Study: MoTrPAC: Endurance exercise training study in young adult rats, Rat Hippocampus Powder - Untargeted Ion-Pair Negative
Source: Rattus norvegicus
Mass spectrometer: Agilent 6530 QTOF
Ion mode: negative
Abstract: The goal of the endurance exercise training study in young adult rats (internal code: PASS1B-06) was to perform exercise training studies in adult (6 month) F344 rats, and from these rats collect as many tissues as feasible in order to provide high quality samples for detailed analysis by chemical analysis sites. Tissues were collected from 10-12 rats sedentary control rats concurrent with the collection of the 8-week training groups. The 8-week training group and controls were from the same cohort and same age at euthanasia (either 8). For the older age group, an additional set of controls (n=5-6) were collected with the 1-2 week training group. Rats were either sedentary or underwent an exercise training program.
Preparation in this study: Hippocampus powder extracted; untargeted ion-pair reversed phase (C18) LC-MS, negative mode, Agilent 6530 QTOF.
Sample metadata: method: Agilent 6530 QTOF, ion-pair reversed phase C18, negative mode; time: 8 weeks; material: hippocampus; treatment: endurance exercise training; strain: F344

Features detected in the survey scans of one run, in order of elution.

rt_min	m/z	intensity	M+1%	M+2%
13.57	751.039	2.9e3	-	-
13.57	799.050	2.8e3	-	-
13.57	867.061	2.8e3	-	-
13.57	801.048	2.7e3	-	-
13.57	811.052	2.6e3	70	-
13.57	643.033	2.6e3	-	-
13.57	681.026	2.5e3	-	-
13.57	587.018	2.5e3	-	-
13.57	703.038	2.4e3	-	-
13.57	756.048	2.2e3	-	-
13.57	826.045	1.8e3	-	-
13.57	903.059	1.7e3	-	-
13.57	905.066	1.7e3	-	-
13.57	714.044	1.7e3	-	-
13.57	716.049	1.7e3	-	-
13.57	732.036	1.6e3	-	-
13.57	634.032	1.6e3	-	-
13.57	680.039	1.6e3	-	-
13.57	794.039	1.6e3	-	-
13.57	575.016	1.3e3	-	-
13.59	765.042	3.0e3	70	-
13.59	761.044	3.0e3	-	-
13.59	669.023	2.9e3	-	-
13.59	785.047	2.9e3	-	-
13.59	797.048	2.7e3	-	-
13.59	447.135	2.4e3	-	-
13.59	690.042	2.0e3	-	-
13.59	664.030	1.6e3	-	-
13.59	656.042	1.4e3	-	-
13.59	474.980	1.3e3	-	-
13.59	894.058	1.3e3	-	-
13.59	923.063	1.3e3	-	-
13.59	547.013	1.2e3	-	-
13.59	598.026	1.2e3	-	-
13.59	628.046	1.2e3	-	-
13.59	545.012	1.2e3	-	-
13.60	747.039	3.3e3	-	-
13.60	783.043	2.9e3	-	-
13.60	807.047	2.9e3	-	-
13.60	637.019	2.8e3	-	-
13.60	801.054	2.7e3	-	-
13.60	647.029	2.6e3	-	-
13.60	760.043	2.2e3	-	-
13.60	845.051	2.2e3	-	-
13.60	722.045	2.2e3	-	-
13.60	726.048	1.9e3	-	-
13.60	830.052	1.8e3	-	-
13.60	858.069	1.7e3	-	-
13.60	702.053	1.6e3	-	-
13.60	614.027	1.6e3	-	-
13.60	872.051	1.6e3	-	-
13.60	625.024	1.6e3	-	-
13.60	553.021	1.5e3	-	-
13.60	676.047	1.5e3	-	-
13.60	920.061	1.1e3	-	-
13.60	606.040	1.1e3	-	-
13.62	787.049	3.8e3	-	-
13.62	727.034	3.2e3	66	-
13.62	707.039	2.9e3	64	-
13.62	731.036	2.7e3	-	-
13.62	449.150	2.6e3	-	-
13.62	861.057	2.3e3	-	-
13.62	605.017	2.3e3	-	-
13.62	712.032	1.9e3	-	-
13.62	879.065	1.8e3	73	-
13.62	696.036	1.7e3	-	-
13.62	860.060	1.6e3	-	-
13.62	828.065	1.6e3	-	-
13.62	866.063	1.4e3	-	-
13.62	890.075	1.2e3	-	-
13.62	941.075	1.1e3	-	-
13.64	815.051	3.2e3	-	-
13.64	767.049	2.8e3	-	-
13.64	689.036	2.7e3	-	-
13.64	691.038	2.6e3	-	-
13.64	667.029	2.5e3	-	-
13.64	831.055	2.5e3	74	-
13.64	839.050	2.4e3	-	-
13.64	853.050	2.4e3	81	-
13.64	869.061	2.2e3	76	-
13.64	633.028	2.2e3	-	-
13.64	635.020	2.2e3	-	-
13.64	877.061	2.0e3	-	-
13.64	788.063	1.9e3	-	-
13.64	716.040	1.8e3	-	-
13.64	686.034	1.7e3	-	-
13.64	810.047	1.6e3	-	-
13.64	688.034	1.4e3	-	-
13.65	448.175	4.8e3	-	-
13.65	791.044	3.1e3	-	-
13.65	753.045	3.1e3	-	-
13.65	745.035	3.0e3	-	-
13.65	705.031	3.0e3	-	-
13.65	445.199	2.9e3	-	-
13.65	821.051	2.5e3	71	109
13.65	724.050	2.1e3	-	-
13.65	659.025	2.0e3	-	-
13.65	786.054	1.9e3	-	-
13.65	784.047	1.9e3	-	-
13.65	748.047	1.8e3	-	-
